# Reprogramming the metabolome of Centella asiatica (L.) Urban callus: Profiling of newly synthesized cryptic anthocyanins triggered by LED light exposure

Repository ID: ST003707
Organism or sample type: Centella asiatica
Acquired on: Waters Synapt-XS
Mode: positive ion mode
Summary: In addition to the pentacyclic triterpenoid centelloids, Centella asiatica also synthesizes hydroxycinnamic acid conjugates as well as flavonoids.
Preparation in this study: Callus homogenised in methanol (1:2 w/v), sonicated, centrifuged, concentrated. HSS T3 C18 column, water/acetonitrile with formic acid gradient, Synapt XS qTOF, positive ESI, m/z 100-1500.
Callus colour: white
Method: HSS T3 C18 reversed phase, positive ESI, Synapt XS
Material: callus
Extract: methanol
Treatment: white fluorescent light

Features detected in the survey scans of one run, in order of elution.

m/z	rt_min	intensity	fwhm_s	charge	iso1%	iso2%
474.152	6.07	1.1e3	4	1	24	-
298.124	6.07	4.8e3	3	1	13	6
392.138	6.10	1.4e3	4	-	-	-
201.143	6.10	8.8e2	3	-	-	-
502.244	6.12	1.1e3	5	-	-	-
283.192	6.13	2.1e3	3	-	-	-
265.180	6.13	1.5e3	4	-	-	-
231.192	6.24	8.2e2	4	-	-	-
394.172	6.28	2.4e3	8	-	-	-
399.128	6.29	9.2e2	9	-	-	-
190.068	6.31	1.6e3	4	1	13	-
660.234	6.31	1.1e3	2	1	34	16
441.142	6.36	1.4e3	6	1	22	-
436.186	6.36	1.1e3	6	1	23	12
325.122	6.41	2.4e3	29	-	-	-
502.244	6.41	1.9e3	4	1	22	13
229.140	6.47	1.6e3	6	-	-	-
660.232	6.49	1.6e3	3	1	29	13
217.118	6.50	2.7e3	3	1	16	-
426.239	6.51	2.5e3	4	1	21	-
259.132	6.55	1.0e3	3	-	-	-
295.156	6.57	3.8e3	5	1	14	2
350.204	6.57	2.4e3	4	1	22	-
195.131	6.57	2.0e3	3	1	11	-
213.143	6.57	9.9e2	4	-	-	-
401.145	6.59	9.7e2	7	-	-	-
180.119	6.60	1.1e3	3	-	-	-
413.180	6.61	1.0e3	3	-	-	-
261.148	6.65	4.5e3	3	1	15	-
447.182	6.66	1.3e3	3	1	22	11
361.174	6.66	2.5e3	2	1	23	5
382.233	6.66	9.5e2	4	1	30	-
697.228	6.70	3.8e3	7	1	30	9
303.114	6.74	2.1e3	3	-	-	-
465.183	6.74	1.2e3	3	-	-	-
326.176	6.74	2.0e3	5	1	18	-
331.131	6.75	1.2e3	5	-	-	-
377.122	6.81	8.2e2	3	-	-	-
331.159	6.84	1.4e3	2	1	18	-
160.058	6.84	8.9e2	3	-	-	-
